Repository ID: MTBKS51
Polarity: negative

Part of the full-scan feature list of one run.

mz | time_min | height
191.030 | 3.85 | 5.7e1
116.927 | 3.85 | 5.5e1
551.172 | 3.86 | 2.5e2
501.076 | 3.86 | 1.1e2
533.037 | 3.86 | 5.6e1
530.030 | 3.86 | 3.8e2
531.033 | 3.86 | 2.4e2
581.178 | 3.87 | 7.5e1
509.979 | 3.87 | 6.3e1
593.141 | 3.88 | 6.4e2
233.067 | 3.90 | 1.1e2
232.072 | 3.91 | 1.7e2
478.046 | 3.92 | 2.4e3
479.053 | 3.92 | 1.8e3
480.066 | 3.92 | 2.9e2
1008.038 | 3.92 | 1.7e2
956.123 | 3.92 | 1.2e2
711.100 | 3.92 | 1.2e2
977.108 | 3.92 | 1.0e2
525.044 | 3.92 | 1.0e2
953.113 | 3.92 | 8.7e1
1000.185 | 3.92 | 7.6e1
652.128 | 3.92 | 5.0e1
873.152 | 3.93 | 6.3e2
509.049 | 3.93 | 4.1e2
493.054 | 3.93 | 3.3e2
861.162 | 3.93 | 1.5e2
576.977 | 3.93 | 7.6e1
259.009 | 3.93 | 5.6e1
879.165 | 3.93 | 5.6e1
993.097 | 3.93 | 5.2e1
481.053 | 3.94 | 3.7e2
506.112 | 3.95 | 9.4e2
522.118 | 3.96 | 1.2e2
389.120 | 3.96 | 1.2e2
206.054 | 3.97 | 1.3e2
785.198 | 3.97 | 8.1e1
511.972 | 3.97 | 6.1e1
739.201 | 3.97 | 5.6e1
386.111 | 3.98 | 8.7e2
223.057 | 3.98 | 7.5e2
824.138 | 3.98 | 5.9e2
609.138 | 3.98 | 4.8e2
247.058 | 3.98 | 3.7e2
484.026 | 3.98 | 3.0e2
577.150 | 3.98 | 2.0e2
190.023 | 3.98 | 1.8e2
164.045 | 3.98 | 1.2e2
265.071 | 3.98 | 1.1e2
771.222 | 3.98 | 9.9e1
325.090 | 3.98 | 9.7e1
474.002 | 3.98 | 9.7e1
509.975 | 3.98 | 9.5e1
224.063 | 3.98 | 9.5e1
769.212 | 3.98 | 8.5e1
439.034 | 3.98 | 6.6e1
722.109 | 3.98 | 6.0e1
607.155 | 3.98 | 5.2e1
205.045 | 3.99 | 8.0e2
609.142 | 4.00 | 3.4e2
427.091 | 4.00 | 6.1e1
431.185 | 4.03 | 2.1e2
352.100 | 4.03 | 8.9e1
355.105 | 4.05 | 6.6e1
460.126 | 4.06 | 5.1e1
490.129 | 4.08 | 3.3e2
755.194 | 4.09 | 5.5e1
593.142 | 4.14 | 7.1e2
460.126 | 4.17 | 2.0e2
352.104 | 4.17 | 1.7e2
755.197 | 4.18 | 8.1e1
137.007 | 4.19 | 5.1e1
513.201 | 4.20 | 1.9e2
438.176 | 4.22 | 9.3e1
594.146 | 4.26 | 2.4e3
1187.301 | 4.26 | 4.0e2
692.061 | 4.26 | 2.5e2
693.069 | 4.26 | 2.4e2
646.054 | 4.26 | 2.0e2
402.086 | 4.27 | 4.8e2
691.108 | 4.27 | 7.7e1
613.205 | 4.27 | 5.2e1
970.165 | 4.27 | 5.2e1
322.091 | 4.28 | 3.5e2
915.267 | 4.28 | 2.3e2
968.181 | 4.28 | 8.3e1
969.175 | 4.28 | 8.3e1
262.075 | 4.28 | 5.3e1
235.116 | 4.29 | 1.0e2
916.283 | 4.29 | 6.9e1
323.088 | 4.29 | 5.6e1
420.034 | 4.30 | 9.9e1
581.187 | 4.33 | 6.2e1
623.155 | 4.34 | 8.5e1
753.219 | 4.38 | 7.4e1
480.096 | 4.39 | 1.1e2
530.105 | 4.39 | 1.0e2
385.183 | 4.40 | 1.5e2
402.087 | 4.41 | 2.2e2
739.204 | 4.44 | 1.4e2
419.131 | 4.44 | 6.1e1
521.193 | 4.44 | 5.8e1
739.196 | 4.45 | 1.3e2
635.155 | 4.48 | 7.6e1
480.058 | 4.52 | 1.3e3
478.056 | 4.52 | 1.1e3
509.049 | 4.52 | 1.6e2
575.976 | 4.52 | 1.5e2
479.056 | 4.52 | 8.1e2
447.046 | 4.52 | 7.9e2
448.063 | 4.53 | 1.9e3
450.067 | 4.53 | 3.4e2
464.066 | 4.54 | 5.5e2
510.044 | 4.56 | 1.5e2
431.185 | 4.57 | 6.7e2
530.104 | 4.57 | 2.4e2
485.109 | 4.57 | 9.4e1
931.241 | 4.58 | 3.8e2
392.084 | 4.58 | 9.9e1
116.927 | 4.60 | 5.5e1
577.120 | 4.61 | 7.0e3
578.149 | 4.61 | 3.4e3
1155.309 | 4.61 | 1.1e3
676.072 | 4.61 | 4.5e2
677.073 | 4.61 | 3.9e2
675.122 | 4.61 | 1.8e2
640.144 | 4.61 | 1.5e2
645.134 | 4.61 | 8.9e1
431.095 | 4.61 | 8.7e1
695.086 | 4.61 | 6.8e1
1181.743 | 4.61 | 6.7e1
603.603 | 4.62 | 9.8e1
665.126 | 4.62 | 5.9e1
635.263 | 4.63 | 1.1e2
613.127 | 4.63 | 8.9e1
651.260 | 4.63 | 1.1e2
385.111 | 4.66 | 1.2e2
565.187 | 4.67 | 2.4e2
521.194 | 4.70 | 1.2e2
329.137 | 4.70 | 8.9e1
533.162 | 4.79 | 8.4e1
562.053 | 4.80 | 8.0e1
463.145 | 4.81 | 7.6e1
389.127 | 4.81 | 5.8e1
785.184 | 4.82 | 2.9e2
511.104 | 4.85 | 4.2e2
479.117 | 4.87 | 9.5e1
510.186 | 4.88 | 1.7e2
703.099 | 4.90 | 4.3e2
735.062 | 4.90 | 2.4e2
149.022 | 4.90 | 1.2e2
463.932 | 4.90 | 1.1e2
465.930 | 4.90 | 7.3e1
395.001 | 4.90 | 7.0e1
147.043 | 4.90 | 5.3e1
223.042 | 4.90 | 2.1e3
732.051 | 4.90 | 1.4e3
164.042 | 4.90 | 7.0e2
224.062 | 4.90 | 6.0e2
438.989 | 4.90 | 3.3e2
208.034 | 4.90 | 3.2e2
179.068 | 4.90 | 2.7e2
701.119 | 4.90 | 1.9e2
225.062 | 4.90 | 1.2e2
702.108 | 4.90 | 9.9e1
717.087 | 4.90 | 9.4e1
223.417 | 4.90 | 7.2e1
800.090 | 4.90 | 7.1e1
736.059 | 4.90 | 6.7e1
484.989 | 4.90 | 5.7e1
338.064 | 4.90 | 5.1e1
677.125 | 4.91 | 1.3e3
339.070 | 4.91 | 5.3e2
427.094 | 4.91 | 2.6e2
730.046 | 4.91 | 2.4e2
731.048 | 4.91 | 2.2e2
222.051 | 4.91 | 1.3e2
455.994 | 4.91 | 1.1e2
165.050 | 4.91 | 1.0e2
163.036 | 4.91 | 7.5e1
445.112 | 4.91 | 6.0e1
665.127 | 4.91 | 5.3e1
483.989 | 4.92 | 2.4e2
517.132 | 4.92 | 1.1e2
401.123 | 4.92 | 8.5e1
1071.121 | 4.92 | 5.4e1
455.035 | 4.92 | 5.3e1
768.030 | 4.93 | 6.1e1
137.008 | 4.95 | 5.2e1
945.260 | 4.96 | 6.7e2
223.052 | 4.98 | 1.0e3
339.067 | 4.98 | 1.8e2
1285.341 | 4.98 | 1.2e2
533.161 | 4.98 | 7.4e1
797.316 | 4.98 | 6.6e1
133.011 | 4.99 | 5.0e2
115.002 | 4.99 | 2.2e2
421.988 | 4.99 | 5.4e1
357.133 | 5.07 | 1.6e2
519.180 | 5.07 | 7.7e1
